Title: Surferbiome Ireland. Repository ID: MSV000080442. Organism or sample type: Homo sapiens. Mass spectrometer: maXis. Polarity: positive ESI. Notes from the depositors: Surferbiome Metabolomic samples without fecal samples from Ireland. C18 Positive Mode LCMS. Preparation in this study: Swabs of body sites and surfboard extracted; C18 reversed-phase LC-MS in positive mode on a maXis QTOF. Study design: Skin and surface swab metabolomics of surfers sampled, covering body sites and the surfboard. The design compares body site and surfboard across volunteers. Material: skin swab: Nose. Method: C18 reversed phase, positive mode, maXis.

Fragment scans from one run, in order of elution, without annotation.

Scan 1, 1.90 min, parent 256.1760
mz <- c(93.0535, 105.0346, 117.0928, 131.0727, 133.0843, 134.0894, 137.0585, 141.0980, 153.0872, 157.0918, 163.0739, 181.1589, 191.0908, 193.0827, 197.0767, 216.0342, 219.0688, 220.0998, 221.1154, 237.1601, 239.1489, 240.1544)
intensity <- c(152, 201, 152, 141, 251, 129, 135, 139, 135, 154, 234, 150, 163, 150, 182, 129, 129, 175, 131, 192, 999, 146)

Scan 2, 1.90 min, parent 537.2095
mz <- c(114.0985, 163.0791, 185.1149, 200.1257, 201.0633, 204.0906, 206.1032, 223.0975, 225.0761, 225.1093, 233.1243, 267.1205, 291.0820, 296.0887, 297.0404, 319.1333, 337.1047, 338.1061, 339.1090, 353.1773, 365.1323, 490.3733)
intensity <- c(45, 44, 48, 47, 47, 64, 55, 59, 48, 191, 55, 51, 47, 53, 57, 46, 999, 142, 57, 47, 101, 50)

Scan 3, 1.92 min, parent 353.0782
mz <- c(95.0894, 114.0879, 117.0755, 139.0542, 149.0923, 166.0814, 168.0323, 183.0947, 188.1236, 198.1257, 210.0688, 232.0934, 255.0856, 256.1121, 271.1019, 290.1703, 311.6879, 315.1931, 318.1113, 334.1930, 351.1031, 351.1479)
intensity <- c(999, 809, 666, 904, 797, 737, 725, 678, 963, 666, 702, 702, 761, 678, 869, 761, 856, 702, 785, 690, 714, 725)

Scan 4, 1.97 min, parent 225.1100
mz <- c(100.0489, 106.0353, 110.1019, 111.0812, 113.0964, 123.0850, 131.1068, 133.0956, 134.0940, 139.1380, 149.0608, 149.0948, 151.1259, 155.0735, 163.0808, 166.1233, 170.9619, 181.0909, 207.1404, 208.0914, 209.1623, 225.1105)
intensity <- c(139, 118, 114, 125, 122, 146, 116, 135, 131, 108, 201, 108, 116, 114, 120, 137, 116, 239, 131, 110, 171, 999)

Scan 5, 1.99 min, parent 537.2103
mz <- c(225.1106, 337.1057, 338.1101, 339.1108, 353.0773)
intensity <- c(124, 999, 208, 54, 53)

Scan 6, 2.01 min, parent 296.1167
mz <- c(85.0272, 108.9930, 123.1180, 135.9626, 136.0052, 136.0781, 137.0379, 153.0429, 153.0896, 158.0407, 162.0897, 165.0898, 166.0862, 182.0128, 183.0128, 191.1264, 214.0810, 219.2217, 250.1050, 276.1327, 277.1108, 296.1162)
intensity <- c(158, 154, 145, 142, 262, 172, 156, 211, 179, 147, 175, 149, 161, 999, 147, 184, 142, 161, 188, 138, 147, 535)

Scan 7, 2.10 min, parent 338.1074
mz <- c(106.0372, 120.0646, 123.1290, 156.0701, 165.0565, 166.1257, 167.0391, 170.0585, 195.0986, 225.1147, 238.1067, 247.0851, 248.9415, 252.1225, 266.1140, 274.0785, 275.1326, 318.1324, 320.1779, 321.9339, 330.1822, 338.1091)
intensity <- c(123, 112, 112, 119, 138, 106, 112, 146, 107, 104, 109, 106, 115, 102, 106, 104, 99, 99, 107, 102, 101, 999)

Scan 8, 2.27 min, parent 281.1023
mz <- c(86.0955, 103.0394, 123.0818, 168.0632, 168.1224, 187.0652, 195.1125, 221.0708, 222.1598, 235.9919, 244.0604, 245.1504, 259.0598, 263.0882, 264.0966, 264.1719, 265.1432, 268.0684, 270.0750, 270.8989, 271.2000, 281.1008)
intensity <- c(416, 442, 442, 455, 531, 487, 634, 442, 435, 487, 544, 422, 442, 992, 506, 448, 999, 455, 512, 435, 455, 960)

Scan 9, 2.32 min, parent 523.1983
mz <- c(109.0684, 110.0672, 120.0863, 127.0382, 137.0668, 195.1041, 205.0728, 205.0984, 209.0830, 251.1325, 277.0206, 283.1541, 295.0757, 311.1286, 325.1635, 336.3246, 337.1077, 338.1086, 339.1168, 347.1431, 493.4760)
intensity <- c(47, 46, 47, 45, 49, 105, 41, 50, 88, 61, 43, 54, 45, 41, 42, 43, 999, 157, 88, 73, 41)

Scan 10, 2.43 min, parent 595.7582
mz <- c(129.1010, 175.0694, 175.1180, 176.1213, 185.0778, 251.1279, 265.1423, 279.1179, 281.1410, 282.1408, 283.1497, 337.1050, 337.1555, 409.1818, 410.1892, 423.2318, 435.2733, 471.7420, 507.2503, 546.7655, 591.9667, 595.7578)
intensity <- c(150, 210, 212, 202, 150, 358, 178, 184, 373, 172, 770, 461, 152, 454, 257, 152, 304, 150, 180, 178, 159, 999)

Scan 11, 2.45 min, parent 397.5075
mz <- c(88.0382, 102.0574, 129.1010, 139.0504, 157.0800, 173.0997, 175.1191, 176.0747, 183.1011, 199.0668, 203.0637, 205.0798, 209.0778, 211.0949, 222.1302, 233.1620, 254.1466, 338.8348, 340.1057, 353.8497, 359.1820, 370.1341)
intensity <- c(352, 392, 630, 302, 322, 298, 295, 392, 359, 372, 322, 386, 999, 271, 261, 261, 285, 258, 278, 265, 463, 268)

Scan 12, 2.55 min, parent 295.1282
mz <- c(97.0286, 98.0310, 103.0354, 111.0822, 113.0963, 115.0388, 130.0867, 139.0499, 140.0608, 145.1046, 154.0947, 169.0438, 171.1359, 183.0972, 195.0430, 234.1510, 259.1542, 261.0857, 276.1638, 277.1185, 279.1685, 295.1288)
intensity <- c(125, 114, 119, 116, 233, 123, 116, 326, 127, 134, 152, 125, 138, 116, 125, 114, 125, 136, 159, 300, 197, 999)

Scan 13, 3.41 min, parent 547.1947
mz <- c(233.0793, 337.1048, 338.1087)
intensity <- c(128, 999, 207)

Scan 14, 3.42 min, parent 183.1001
mz <- c(95.0484, 95.0835, 105.0704, 109.0655, 119.0853, 121.1020, 121.1211, 124.0504, 137.1379, 139.1096, 146.0183, 149.0932, 149.1358, 151.8622, 155.0678, 156.1380, 162.1249, 164.0746, 165.0882, 165.1294, 166.0938, 183.1021)
intensity <- c(525, 659, 653, 807, 442, 954, 442, 423, 435, 429, 410, 410, 423, 429, 397, 487, 480, 672, 890, 435, 563, 999)

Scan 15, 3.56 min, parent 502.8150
mz <- c(89.0625, 97.1023, 111.0487, 111.0739, 125.0933, 133.0857, 134.0939, 143.0730, 177.1109, 184.0997, 192.1087, 202.1362, 221.1394, 233.0806, 242.1017, 243.1506, 291.1504, 307.1756, 371.2325, 449.2512, 464.6855, 500.2838)
intensity <- c(260, 246, 243, 250, 246, 324, 236, 253, 450, 260, 253, 271, 278, 478, 271, 999, 366, 310, 285, 260, 257, 260)

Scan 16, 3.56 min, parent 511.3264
mz <- c(80.0593, 86.0981, 89.0591, 143.1040, 177.0555, 181.0486, 194.1308, 197.1243, 201.1255, 254.1608, 267.1606, 337.1108, 350.1745, 373.2341, 384.2051, 397.2452, 426.2141, 503.3240, 505.2747, 505.7757, 509.2281, 509.2704)
intensity <- c(545, 802, 504, 580, 479, 449, 525, 752, 490, 519, 686, 681, 500, 479, 459, 479, 449, 848, 545, 596, 611, 999)

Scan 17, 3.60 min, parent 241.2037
mz <- c(99.0809, 106.0393, 110.1019, 121.1015, 123.1155, 142.0535, 145.1263, 149.0996, 157.1274, 159.0770, 161.0815, 162.1327, 178.0993, 180.1025, 181.0802, 185.1121, 197.1141, 200.0694, 205.1881, 208.1028, 223.1049, 241.2035)
intensity <- c(100, 102, 100, 118, 181, 132, 128, 109, 106, 98, 106, 113, 95, 107, 100, 104, 113, 97, 109, 107, 153, 999)

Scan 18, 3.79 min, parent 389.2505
mz <- c(97.1020, 109.1024, 111.0425, 153.0945, 171.1032, 185.0781, 217.0781, 219.1028, 227.1281, 245.1363, 267.0975, 319.1011, 337.1044, 351.1228, 369.1305, 369.2169, 370.1302, 371.2087, 373.1859, 387.1525, 387.2306, 389.2511)
intensity <- c(64, 57, 51, 55, 70, 79, 65, 92, 116, 130, 53, 61, 69, 84, 80, 57, 79, 55, 272, 53, 103, 999)

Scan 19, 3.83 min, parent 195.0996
mz <- c(81.0709, 89.0587, 101.0733, 107.0889, 109.0986, 111.0800, 112.0501, 115.0516, 119.0842, 125.0509, 133.1012, 135.0784, 137.0610, 138.0509, 151.1110, 152.0777, 162.0667, 168.1609, 170.2009, 176.1044, 179.1112, 195.0962)
intensity <- c(404, 337, 450, 337, 476, 271, 370, 483, 278, 377, 225, 390, 318, 476, 364, 245, 311, 496, 205, 437, 450, 999)

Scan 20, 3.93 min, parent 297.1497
mz <- c(127.1112, 151.1171, 153.0906, 154.1194, 166.0822, 184.1393, 191.1291, 197.0889, 207.1375, 209.1144, 213.1599, 223.0743, 223.1104, 224.1167, 233.1484, 258.1488, 259.1942, 261.2112, 263.1606, 279.1398, 295.1916, 297.1516)
intensity <- c(496, 448, 496, 482, 517, 496, 462, 441, 482, 441, 496, 634, 441, 441, 593, 455, 448, 448, 599, 696, 668, 999)

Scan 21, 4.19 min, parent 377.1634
mz <- c(95.0508, 101.0583, 107.0860, 135.0820, 143.0929, 151.1115, 161.0969, 163.0785, 163.1081, 173.1243, 177.0877, 185.0800, 204.1391, 227.1153, 233.0837, 233.1185, 233.1683, 258.0996, 262.1277, 277.2475, 314.0956, 375.2157)
intensity <- c(137, 181, 146, 203, 126, 126, 142, 126, 124, 127, 231, 151, 133, 137, 146, 159, 126, 999, 290, 126, 133, 198)

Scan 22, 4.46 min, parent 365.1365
mz <- c(122.0110, 123.0452, 150.0927, 151.1035, 153.0576, 153.0945, 161.0284, 187.1379, 190.1082, 190.1383, 203.1402, 223.1417, 227.1294, 231.0860, 248.1737, 292.1238, 305.0833, 347.1659, 348.2045, 349.2025, 363.1753, 365.1354)
intensity <- c(140, 122, 120, 132, 126, 132, 146, 138, 126, 126, 227, 150, 122, 140, 134, 132, 120, 122, 146, 164, 225, 999)

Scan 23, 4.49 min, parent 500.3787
mz <- c(109.1029, 115.0880, 117.0905, 175.1352, 227.1293, 233.0775, 233.1740, 261.0762, 261.1119, 262.1156, 263.1156, 306.2093, 349.2570, 463.2333, 465.2572, 467.2676, 483.2998, 483.3524, 484.3461, 497.2108, 498.2193, 500.3776)
intensity <- c(59, 70, 360, 210, 67, 66, 88, 62, 999, 196, 76, 67, 64, 100, 81, 82, 109, 308, 88, 97, 108, 260)

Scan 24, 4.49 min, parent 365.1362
mz <- c(83.0844, 95.0874, 109.0676, 134.1054, 151.0731, 155.1072, 161.1016, 163.0812, 165.0821, 169.0904, 175.1405, 180.0411, 181.0962, 187.0916, 214.0809, 263.1230, 309.1591, 330.2472, 348.2742, 363.1765, 363.2102, 365.1360)
intensity <- c(78, 79, 85, 88, 99, 118, 81, 85, 75, 77, 92, 85, 90, 100, 72, 90, 74, 75, 78, 155, 223, 999)

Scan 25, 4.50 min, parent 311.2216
mz <- c(97.1012, 111.0424, 121.0992, 133.1058, 135.0739, 135.1155, 141.0918, 159.0994, 161.1318, 163.1491, 169.0877, 179.1053, 190.1155, 191.0520, 273.1807, 275.1996, 277.1812, 277.2136, 291.1931, 293.2155, 294.2161, 311.2181)
intensity <- c(339, 241, 241, 247, 225, 225, 241, 228, 231, 247, 225, 449, 260, 225, 296, 250, 260, 335, 345, 660, 231, 999)

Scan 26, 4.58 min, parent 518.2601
mz <- c(99.0434, 143.0827, 159.1179, 183.1970, 201.1223, 219.0982, 227.1307, 245.1356, 261.1077, 273.1614, 307.1949, 321.1678, 381.1879, 426.6989, 441.2092, 445.3306, 475.2697, 482.2986, 483.2626, 485.2746, 497.2798, 499.2454)
intensity <- c(254, 294, 306, 248, 576, 386, 267, 310, 267, 267, 319, 506, 340, 245, 999, 300, 236, 291, 285, 294, 279, 257)

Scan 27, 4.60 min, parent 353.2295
mz <- c(113.0942, 125.0644, 137.0995, 155.1022, 163.0737, 173.0945, 191.1071, 211.0927, 215.1234, 215.1467, 223.0822, 223.1327, 237.1476, 245.0645, 252.8868, 253.1493, 292.2903, 309.1485, 317.1670, 321.2066, 351.2154, 353.2290)
intensity <- c(97, 97, 98, 97, 98, 94, 111, 106, 92, 87, 95, 85, 106, 104, 100, 104, 92, 88, 87, 102, 413, 999)

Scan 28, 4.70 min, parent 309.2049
mz <- c(81.0709, 95.0842, 99.0877, 107.0862, 109.0685, 119.0842, 123.0407, 123.0792, 125.0932, 151.1135, 155.1030, 163.0831, 169.0773, 193.1238, 213.1684, 229.2010, 273.1829, 275.2056, 279.2162, 291.1919, 307.1781, 309.2028)
intensity <- c(289, 550, 302, 339, 284, 330, 302, 316, 293, 302, 289, 302, 312, 555, 293, 316, 302, 463, 302, 449, 445, 999)

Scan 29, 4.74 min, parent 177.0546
mz <- c(91.0509, 95.0894, 97.0631, 109.0635, 119.0532, 123.0827, 144.0960, 149.0246, 149.8481, 150.0258, 154.0651, 158.9617, 160.0739, 167.0340, 177.0524)
intensity <- c(341, 182, 376, 411, 335, 341, 311, 870, 282, 359, 417, 294, 311, 300, 999)

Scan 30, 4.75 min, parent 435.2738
mz <- c(109.1026, 125.0978, 139.0512, 155.1066, 179.0715, 189.1158, 217.1429, 219.1511, 227.1275, 228.1259, 229.1434, 245.1394, 297.1739, 398.2173, 399.2393, 400.2402, 401.2397, 415.2328, 416.2354, 417.2443, 433.2560, 435.2765)
intensity <- c(176, 378, 153, 236, 170, 215, 279, 168, 999, 299, 412, 719, 180, 202, 453, 253, 279, 393, 170, 217, 528, 737)

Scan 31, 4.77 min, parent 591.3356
mz <- c(144.1007, 151.0770, 153.0906, 167.1316, 171.1002, 179.1221, 185.1337, 227.1283, 228.1496, 245.1386, 287.1610, 337.1038, 365.1345, 369.2248, 383.2003, 387.2341, 415.2325, 557.3375, 571.3476, 572.3130, 573.3391, 591.3350)
intensity <- c(436, 446, 436, 430, 781, 494, 802, 861, 473, 590, 563, 999, 436, 744, 468, 531, 792, 526, 441, 707, 643, 887)

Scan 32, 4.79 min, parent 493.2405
mz <- c(127.1112, 128.1172, 159.1145, 163.0400, 171.1143, 189.1609, 197.1362, 223.1316, 249.1124, 285.1869, 293.2085, 305.1380, 309.1702, 337.1054, 341.2062, 457.2546, 473.3596, 475.2645, 491.2121, 491.2658, 491.2977, 493.2384)
intensity <- c(187, 182, 215, 172, 278, 235, 190, 286, 205, 233, 175, 329, 175, 187, 263, 192, 185, 230, 202, 541, 228, 999)

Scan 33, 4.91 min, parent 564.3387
mz <- c(99.0432, 227.1270, 228.1294, 231.1259, 245.1355, 261.1112, 316.2829, 339.1888, 369.2199, 370.2267, 373.2209, 374.1950, 387.2504, 415.2581, 427.2705, 529.2941, 547.3122, 549.2992, 561.3592, 562.2903, 562.3591, 564.3459)
intensity <- c(489, 761, 407, 363, 450, 480, 999, 385, 376, 398, 394, 363, 480, 407, 463, 428, 554, 419, 658, 355, 493, 554)

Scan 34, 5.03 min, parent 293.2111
mz <- c(81.0710, 97.1022, 113.0963, 121.1014, 127.0731, 159.1146, 160.9905, 161.0965, 163.1085, 173.1337, 177.1237, 177.1692, 178.9996, 181.0586, 181.1175, 205.1281, 211.1331, 239.1985, 259.2055, 275.2006, 277.1464, 293.2072)
intensity <- c(320, 349, 340, 582, 344, 539, 325, 480, 655, 359, 330, 330, 335, 344, 320, 340, 340, 529, 446, 863, 475, 999)

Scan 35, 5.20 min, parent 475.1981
mz <- c(89.0571, 105.0346, 117.0898, 123.0476, 132.1035, 149.0242, 149.0598, 150.0624, 163.0752, 164.0801, 235.1867, 261.1536, 277.1431, 317.2187, 321.1323, 341.1022, 355.1737, 415.1884, 429.3307, 470.9159, 473.2917, 473.3447)
intensity <- c(100, 152, 208, 93, 187, 276, 410, 124, 999, 137, 92, 95, 97, 98, 180, 197, 113, 298, 137, 93, 148, 98)

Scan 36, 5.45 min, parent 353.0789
mz <- c(97.1004, 98.9920, 101.0715, 104.0793, 127.0620, 135.1134, 145.0593, 155.0810, 167.0110, 167.1060, 173.1287, 175.1282, 177.0848, 182.1116, 205.1223, 223.1686, 273.2271, 297.7363, 317.2292, 318.2462, 351.2162, 353.0778)
intensity <- c(151, 134, 108, 112, 128, 128, 126, 116, 128, 130, 118, 173, 114, 118, 116, 151, 122, 120, 120, 118, 171, 999)

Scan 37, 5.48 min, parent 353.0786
mz <- c(92.0570, 97.0984, 99.0809, 116.0732, 119.0735, 135.0417, 149.1335, 169.1163, 175.1299, 191.1071, 193.1240, 199.2127, 217.1955, 237.1477, 243.1700, 244.1505, 266.2859, 293.3380, 319.2361, 334.2474, 335.2291, 353.0782)
intensity <- c(251, 179, 228, 222, 195, 199, 205, 199, 199, 192, 232, 232, 179, 182, 215, 172, 195, 212, 175, 179, 182, 999)

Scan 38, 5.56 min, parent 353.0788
mz <- c(119.0887, 121.0644, 135.0764, 137.1358, 145.1000, 146.0594, 150.0672, 181.0803, 194.1060, 195.0932, 197.1170, 215.1265, 221.1141, 235.1717, 238.0671, 252.1322, 257.2013, 319.2309, 334.2476, 337.9429, 351.2147, 353.0810)
intensity <- c(378, 308, 459, 482, 587, 401, 354, 308, 412, 418, 337, 331, 337, 325, 354, 314, 320, 360, 360, 349, 494, 999)

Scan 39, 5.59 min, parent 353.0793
mz <- c(93.0670, 97.1019, 191.1047, 196.1053, 197.0976, 211.1306, 236.1287, 240.2067, 245.1832, 265.1814, 270.1049, 291.1907, 291.2484, 307.1810, 317.2295, 333.1948, 335.2071, 336.2606, 351.1514, 351.2068, 351.2470, 353.0808)
intensity <- c(446, 577, 530, 438, 461, 415, 569, 446, 453, 430, 515, 515, 415, 415, 423, 622, 476, 415, 522, 745, 676, 999)

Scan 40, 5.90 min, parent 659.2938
mz <- c(89.0595, 102.0676, 123.0781, 133.0848, 149.0570, 163.0734, 177.1143, 221.1387, 227.1258, 289.1161, 313.2684, 332.2908, 337.1040, 338.1074, 345.1804, 346.1827, 423.3291, 656.4282)
intensity <- c(41, 48, 47, 64, 49, 49, 55, 42, 75, 70, 51, 79, 443, 80, 999, 195, 40, 48)

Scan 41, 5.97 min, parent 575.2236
mz <- c(191.1033, 227.1272, 233.0774, 234.0820, 245.1399, 261.1086, 269.2068, 275.2018, 313.2711, 337.1042, 338.1101, 365.1358, 366.1406, 367.1426, 405.2172, 540.3493, 541.3423)
intensity <- c(52, 147, 195, 40, 47, 129, 46, 41, 77, 299, 127, 999, 227, 44, 41, 41, 46)

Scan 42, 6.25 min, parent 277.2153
mz <- c(81.0692, 95.0816, 111.1220, 119.0864, 149.1005, 149.1375, 165.1257, 167.1033, 171.9717, 173.1311, 179.0874, 182.1194, 187.1460, 191.0851, 231.2098, 232.2174, 241.1376, 243.2133, 251.1669, 259.1685, 261.2239, 277.2184)
intensity <- c(521, 817, 547, 660, 591, 660, 599, 547, 599, 547, 599, 521, 599, 634, 999, 513, 547, 547, 521, 513, 903, 764)

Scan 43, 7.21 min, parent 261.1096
mz <- c(99.0789, 120.8391, 123.1202, 125.0577, 135.0394, 135.1110, 137.1007, 179.1114, 186.1250, 200.0272, 207.1432, 207.1832, 209.1248, 227.1311, 230.2920, 243.2010, 243.2385, 245.1143, 246.0988, 248.8757, 258.8807, 261.1104)
intensity <- c(97, 69, 102, 84, 82, 134, 78, 102, 104, 89, 45, 71, 89, 110, 97, 84, 88, 89, 60, 28, 41, 999)

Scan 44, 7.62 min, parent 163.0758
mz <- c(105.0334, 163.0757)
intensity <- c(999, 826)

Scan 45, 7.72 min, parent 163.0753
mz <- c(91.0754, 104.0446, 105.0354, 106.0351, 147.0602, 148.1059, 163.0734)
intensity <- c(110, 173, 354, 145, 189, 192, 999)

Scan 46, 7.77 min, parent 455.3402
mz <- c(109.0657, 147.0654, 163.1469, 169.1243, 181.1232, 185.1475, 191.1431, 191.1789, 191.9437, 199.1447, 253.2541, 278.7587, 287.2018, 289.2165, 365.2785, 411.3472, 435.3665, 437.3462, 453.3333, 453.3624, 453.7982, 455.3341)
intensity <- c(62, 61, 62, 60, 64, 60, 79, 61, 62, 60, 61, 65, 77, 61, 72, 94, 68, 68, 141, 75, 78, 999)

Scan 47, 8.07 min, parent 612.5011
mz <- c(99.0451, 157.1171, 161.1316, 174.1366, 177.0870, 205.0795, 279.1229, 279.2341, 291.1863, 323.2400, 337.0962, 365.3191, 425.3374, 427.3473, 469.3327, 509.2270, 556.4778, 595.4843, 597.4678, 609.3527, 610.3934, 612.4991)
intensity <- c(249, 281, 256, 263, 380, 263, 260, 309, 267, 267, 483, 277, 999, 263, 260, 270, 245, 277, 430, 274, 373, 867)

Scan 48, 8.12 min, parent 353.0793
mz <- c(99.0138, 101.0397, 103.0739, 110.1020, 115.1180, 131.0910, 134.0895, 135.0830, 135.1181, 147.0823, 164.1616, 176.1419, 177.1670, 179.1011, 205.0119, 280.2409, 313.1745, 317.1764, 331.2977, 337.3222, 351.2140, 353.0834)
intensity <- c(266, 324, 266, 282, 446, 292, 292, 313, 340, 999, 313, 324, 298, 383, 292, 330, 303, 244, 712, 244, 654, 287)

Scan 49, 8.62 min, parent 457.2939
mz <- c(119.0846, 121.1007, 123.1183, 143.0697, 149.1289, 164.1057, 166.0980, 167.1115, 171.1208, 185.0774, 203.1790, 217.1990, 225.0944, 233.0792, 297.2499, 309.2612, 336.3740, 405.7307, 437.4258, 441.3676, 455.2896, 457.2965)
intensity <- c(109, 111, 132, 158, 109, 113, 100, 129, 115, 116, 102, 107, 120, 181, 116, 104, 159, 113, 115, 109, 149, 999)

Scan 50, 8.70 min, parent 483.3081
mz <- c(97.0613, 127.0733, 127.1495, 129.0845, 168.0763, 178.1128, 180.1881, 186.1198, 269.2496, 287.1884, 337.1031, 366.1225, 465.3744, 465.3917, 465.4267, 466.3904, 467.3625, 480.3508, 481.2735, 481.3597, 481.4217, 483.3078)
intensity <- c(40, 46, 37, 48, 40, 44, 42, 38, 42, 47, 108, 41, 48, 69, 67, 42, 42, 51, 45, 72, 38, 999)

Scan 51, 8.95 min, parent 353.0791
mz <- c(115.0754, 149.0829, 151.0993, 163.0683, 205.2027, 219.2074, 226.9502, 254.1662, 263.0204, 285.9603, 301.1455, 310.3282, 318.1650, 321.2430, 330.8840, 333.1914, 336.0349, 351.1686, 351.2136, 351.2565, 351.3198, 353.0829)
intensity <- c(216, 212, 174, 197, 181, 174, 216, 166, 174, 212, 189, 162, 166, 131, 162, 158, 166, 197, 999, 255, 193, 413)

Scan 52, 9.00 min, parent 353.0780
mz <- c(85.1041, 110.0558, 148.8495, 149.1018, 168.0398, 191.1784, 204.9203, 212.1654, 219.0213, 230.9286, 270.2251, 308.3240, 313.0154, 315.2103, 334.2979, 335.2472, 335.2778, 337.2009, 349.3876, 351.1452, 351.1742, 351.2122)
intensity <- c(203, 156, 149, 269, 214, 200, 214, 218, 218, 247, 156, 193, 225, 254, 185, 171, 225, 171, 138, 203, 138, 999)

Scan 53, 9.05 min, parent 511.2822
mz <- c(100.9117, 109.1093, 121.1060, 133.0877, 142.9381, 142.9672, 144.9370, 144.9418, 162.9082, 167.0804, 177.1086, 240.2744, 242.1360, 248.2435, 251.2618, 262.2542, 364.2912, 365.1292, 491.4527, 492.4576, 509.3854, 511.2795)
intensity <- c(63, 52, 53, 61, 999, 46, 68, 61, 53, 47, 47, 46, 68, 59, 52, 94, 75, 65, 53, 47, 60, 116)

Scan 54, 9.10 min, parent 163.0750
mz <- c(86.0790, 90.9751, 95.0662, 105.0360, 106.0394, 107.0572, 109.0761, 135.9697, 148.1014, 163.0770)
intensity <- c(392, 259, 367, 379, 335, 436, 266, 247, 386, 999)

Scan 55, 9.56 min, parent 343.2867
mz <- c(105.0730, 109.1076, 125.1460, 146.8616, 146.9700, 153.9543, 157.1481, 163.0242, 163.1378, 164.1465, 176.0222, 182.0127, 182.1548, 205.0650, 205.1561, 217.0010, 309.3185, 311.3482, 327.3424, 341.3200, 341.3575, 341.3996)
intensity <- c(396, 136, 111, 94, 82, 139, 126, 156, 999, 299, 106, 124, 99, 134, 136, 106, 109, 106, 116, 131, 195, 116)

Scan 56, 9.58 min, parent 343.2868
mz <- c(105.0738, 106.0803, 108.0077, 125.9749, 127.1581, 147.1751, 163.1385, 164.0465, 164.1404, 165.0794, 165.1490, 175.1833, 180.9655, 187.2211, 206.9714, 249.2825, 254.9681, 256.8861, 275.3049, 327.3354, 341.3684, 341.3965)
intensity <- c(351, 175, 178, 187, 170, 164, 999, 208, 488, 190, 155, 223, 166, 164, 178, 166, 172, 178, 184, 170, 164, 390)

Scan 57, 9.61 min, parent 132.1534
mz <- c(76.0087, 82.9483, 98.9771, 100.0620, 103.0675, 111.0627, 114.8578, 122.8617, 132.1525)
intensity <- c(150, 26, 98, 118, 109, 184, 118, 28, 999)

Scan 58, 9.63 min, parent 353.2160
mz <- c(80.9827, 91.0560, 99.0859, 104.0509, 150.1160, 152.1544, 175.1930, 195.1692, 203.2308, 240.1245, 252.2114, 253.2418, 294.2705, 304.9974, 309.2972, 314.2260, 317.3315, 351.2783, 351.3160, 351.3498, 351.3873, 353.2171)
intensity <- c(274, 238, 445, 329, 244, 299, 305, 390, 335, 256, 372, 250, 274, 274, 238, 335, 286, 591, 402, 932, 402, 999)

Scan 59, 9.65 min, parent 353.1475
mz <- c(85.0529, 87.0594, 162.9449, 173.1858, 188.0648, 189.0639, 189.1432, 197.1580, 217.1236, 218.9701, 226.0933, 233.1149, 240.1792, 285.0312, 310.1500, 313.2702, 316.1056, 318.2760, 334.3784, 351.1826, 351.2825, 353.1476)
intensity <- c(296, 326, 245, 306, 229, 301, 270, 352, 275, 214, 280, 275, 250, 245, 270, 240, 301, 326, 240, 235, 999, 968)

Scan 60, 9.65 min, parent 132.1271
mz <- c(85.9648, 86.1124, 87.1132, 105.0265, 105.9474, 132.1265)
intensity <- c(54, 903, 145, 135, 215, 999)
